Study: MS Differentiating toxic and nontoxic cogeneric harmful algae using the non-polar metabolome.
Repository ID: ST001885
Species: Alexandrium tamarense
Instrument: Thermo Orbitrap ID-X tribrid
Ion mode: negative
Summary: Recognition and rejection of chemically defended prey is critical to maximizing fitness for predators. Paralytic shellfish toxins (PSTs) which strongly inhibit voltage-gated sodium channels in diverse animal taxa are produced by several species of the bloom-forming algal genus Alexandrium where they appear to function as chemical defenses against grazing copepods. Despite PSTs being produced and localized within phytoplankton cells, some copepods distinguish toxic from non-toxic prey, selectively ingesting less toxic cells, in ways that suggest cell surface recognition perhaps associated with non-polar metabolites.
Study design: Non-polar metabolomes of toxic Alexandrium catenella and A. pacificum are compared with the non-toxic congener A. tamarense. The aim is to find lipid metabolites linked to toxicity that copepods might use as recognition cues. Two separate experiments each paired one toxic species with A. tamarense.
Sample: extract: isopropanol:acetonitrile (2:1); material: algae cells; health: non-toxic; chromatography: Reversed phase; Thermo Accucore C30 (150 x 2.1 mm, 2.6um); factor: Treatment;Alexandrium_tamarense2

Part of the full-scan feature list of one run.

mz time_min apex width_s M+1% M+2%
893.440 4.05 1.4e5 6 - -
1217.955 4.05 1.0e5 3 84 -
741.516 4.06 3.9e5 7 - -
1684.112 4.06 2.4e5 3 127 53
1452.019 4.06 2.1e5 3 28 -
1610.018 4.06 1.8e5 5 100 57
1596.124 4.06 1.6e5 5 35 -
1451.016 4.06 1.4e5 4 - -
1616.112 4.07 1.8e5 3 86 51
841.513 4.07 1.2e5 5 - -
797.516 4.08 5.5e5 5 22 -
1593.112 4.08 3.7e5 6 123 72
1221.783 4.08 1.3e5 4 75 -
799.914 4.08 1.2e5 4 - -
787.191 4.08 1.2e5 4 - -
798.573 4.09 2.6e5 4 50 -
653.500 4.09 1.5e5 6 59 -
815.495 4.09 1.5e5 5 - -
619.567 4.10 2.8e5 4 39 -
925.621 4.10 2.3e5 4 71 -
675.484 4.10 1.6e5 12 - -
804.599 4.10 1.4e5 4 53 -
882.559 4.10 1.4e5 4 - -
1481.010 4.10 1.3e5 3 - -
495.454 4.11 4.0e5 4 29 -
901.620 4.11 1.9e5 3 53 -
649.484 4.11 1.7e5 3 - -
661.468 4.11 1.5e5 3 - -
1531.087 4.11 1.4e5 4 99 59
651.593 4.11 1.0e5 9 38 -
1417.981 4.12 4.3e5 3 112 64
745.526 4.12 2.3e5 6 54 -
774.500 4.12 6.7e5 4 - -
714.531 4.12 6.5e5 4 44 11
971.503 4.12 3.3e5 4 65 24
1009.591 4.12 2.4e5 4 73 -
873.537 4.12 2.3e5 5 53 -
1614.051 4.12 1.9e5 3 80 69
968.511 4.12 1.4e5 7 - -
551.469 4.12 1.1e5 3 - -
995.632 4.12 1.0e5 3 - -
516.428 4.13 2.6e5 4 36 -
751.496 4.13 2.2e5 4 - -
760.522 4.13 1.7e5 7 - -
730.503 4.13 1.2e5 6 - -
852.548 4.13 1.1e5 3 61 -
197.808 4.14 5.6e5 5 - -
586.484 4.14 5.4e5 4 48 -
195.811 4.14 4.8e5 5 - -
1571.055 4.14 4.3e5 3 101 60
199.805 4.14 2.5e5 4 - -
1034.525 4.14 1.6e5 3 65 -
1059.592 4.14 1.5e5 4 91 42
1510.034 4.14 1.4e5 3 59 -
721.461 4.15 2.0e5 6 48 37
600.499 4.15 1.3e5 3 - -
170.833 4.15 1.2e5 3 - -
1765.951 4.15 1.1e5 17 43 -
649.577 4.15 1.0e5 7 - -
858.610 4.16 5.6e5 4 51 16
825.546 4.16 4.9e5 4 22 16
702.531 4.16 4.1e5 4 42 -
887.518 4.16 3.2e5 4 47 30
776.532 4.16 2.9e5 4 54 -
889.549 4.16 2.8e5 5 59 -
622.460 4.16 2.8e5 3 29 26
1597.070 4.16 2.7e5 3 109 83
664.516 4.16 1.4e5 6 - -
817.657 4.16 1.4e5 4 51 -
599.433 4.16 1.3e5 5 - -
845.467 4.16 1.3e5 8 66 -
890.525 4.17 4.3e5 5 60 -
812.509 4.17 2.3e5 4 43 -
762.508 4.18 2.3e5 4 47 -
936.515 4.18 1.6e5 4 76 -
746.467 4.18 1.3e5 3 - -
788.524 4.19 5.1e5 4 48 13
847.558 4.19 4.6e5 6 66 23
645.450 4.19 1.5e5 11 - -
700.477 4.19 1.2e5 3 - -
714.493 4.20 1.1e5 4 - -
870.593 4.21 3.6e5 4 49 -
487.020 4.21 1.1e5 17 - -
838.569 4.22 4.4e5 3 41 -
816.576 4.22 3.7e5 8 53 22
662.476 4.22 3.3e5 4 26 -
758.519 4.22 1.8e5 4 - -
878.561 4.22 1.3e5 4 48 -
291.008 4.22 1.3e5 9 - -
804.509 4.22 1.3e5 4 59 -
601.029 4.22 1.2e5 12 - -
861.560 4.22 1.1e5 6 53 -
610.460 4.23 6.0e5 4 37 29
734.467 4.23 4.3e5 5 48 -
771.518 4.23 2.8e5 5 53 -
724.573 4.23 2.8e5 3 37 -
767.532 4.23 2.3e5 6 51 -
743.532 4.23 2.0e5 6 54 -
658.477 4.23 1.7e5 4 - -
673.449 4.23 1.4e5 3 34 -
1465.097 4.23 1.4e5 3 - -
646.486 4.23 1.1e5 3 - -
727.515 4.24 4.3e5 5 49 10
700.484 4.24 3.6e5 4 - -
657.473 4.24 2.2e5 5 - -
601.468 4.24 1.7e5 3 - -
637.479 4.24 1.6e5 4 - -
908.611 4.24 1.2e5 5 66 -
779.605 4.24 2.3e5 4 37 -
758.579 4.24 2.2e5 7 43 -
649.468 4.24 1.4e5 4 50 -
248.961 4.24 1.3e5 3 - -
815.641 4.24 1.0e5 6 - -
945.577 4.25 4.8e5 4 60 20
527.412 4.25 4.4e5 7 40 -
674.468 4.25 4.0e5 5 - -
623.536 4.25 3.9e5 5 43 -
495.454 4.25 2.4e5 4 31 -
846.610 4.25 1.8e5 4 79 -
495.443 4.25 1.7e5 4 41 -
425.400 4.25 1.2e5 9 - -
276.992 4.25 1.1e5 12 - -
971.662 4.25 1.1e5 6 - -
1099.664 4.25 1.1e5 4 - -
711.484 4.25 1.1e5 4 69 -
678.612 4.25 1.0e5 12 - -
465.432 4.25 1.0e5 4 - -
697.460 4.26 5.5e5 4 58 33
760.513 4.26 4.8e5 5 35 14
969.524 4.26 2.4e5 3 59 -
1397.974 4.26 1.9e5 5 94 42
789.511 4.26 1.6e5 4 77 -
819.484 4.26 1.6e5 5 46 -
535.474 4.26 1.5e5 6 - -
828.621 4.26 1.5e5 4 - -
1293.950 4.26 1.3e5 3 100 -
174.956 4.26 1.3e5 13 - -
814.533 4.26 1.2e5 3 - -
729.531 4.26 1.2e5 14 - -
159.975 4.26 1.2e5 7 - -
724.479 4.26 1.1e5 4 - -
294.179 4.26 1.1e5 6 - -
816.644 4.26 1.1e5 6 - -
823.573 4.26 1.1e5 3 - -
725.500 4.26 1.1e5 6 57 -
1423.975 4.26 1.1e5 4 62 -
787.514 4.27 6.1e5 4 - -
563.540 4.27 3.9e5 5 50 -
911.520 4.27 3.4e5 3 50 -
631.458 4.27 2.5e5 4 - -
901.620 4.27 1.9e5 4 46 -
383.353 4.27 1.9e5 8 - -
1043.560 4.27 1.6e5 4 75 -
949.620 4.27 1.5e5 4 65 -
1550.087 4.27 1.4e5 3 89 -
810.537 4.27 1.4e5 4 50 -
922.552 4.27 1.0e5 4 84 -
821.467 4.28 4.4e5 5 48 19
656.493 4.28 3.2e5 4 - -
1251.943 4.28 1.9e5 3 91 -
565.556 4.28 1.5e5 6 45 -
578.479 4.28 1.1e5 4 - -
843.561 4.28 1.0e5 6 - -
593.551 4.29 4.9e5 5 43 12
760.522 4.29 2.4e5 4 - -
588.499 4.29 1.5e5 4 - -
693.542 4.29 1.2e5 4 - -
927.636 4.30 3.5e5 6 69 32
1287.733 4.30 2.9e5 6 74 26
1065.635 4.30 2.2e5 4 61 -
600.499 4.30 2.2e5 2 - -
1041.545 4.30 1.9e5 7 73 -
1121.334 4.30 1.9e5 4 52 -
649.552 4.31 6.6e5 8 47 14
1423.054 4.31 4.7e5 3 76 27
529.427 4.31 4.7e5 7 48 -
1333.001 4.31 4.0e5 3 92 40
1481.079 4.31 1.7e5 3 75 -
777.589 4.31 1.7e5 6 - -
806.543 4.31 1.4e5 4 78 -
1003.652 4.31 1.3e5 6 83 -
830.592 4.32 5.1e5 4 39 12
1623.159 4.32 1.3e5 3 138 73
547.022 4.32 1.1e5 3 - -
197.808 4.33 3.6e5 4 - -
1272.017 4.33 2.8e5 3 88 37
770.434 4.33 2.2e5 3 - -
199.805 4.33 1.6e5 4 - -
1364.007 4.33 1.4e5 3 68 -
600.499 4.34 3.5e5 3 39 -
588.499 4.34 2.8e5 3 - -
195.811 4.34 2.6e5 4 - -
714.508 4.34 2.3e5 4 30 -
806.484 4.34 2.0e5 6 41 -
866.600 4.34 1.5e5 4 57 -
1013.587 4.34 1.1e5 4 79 -
702.531 4.35 3.9e5 4 53 -
677.608 4.35 2.8e5 12 - -
823.558 4.35 2.8e5 5 61 -
951.636 4.35 2.1e5 5 73 -
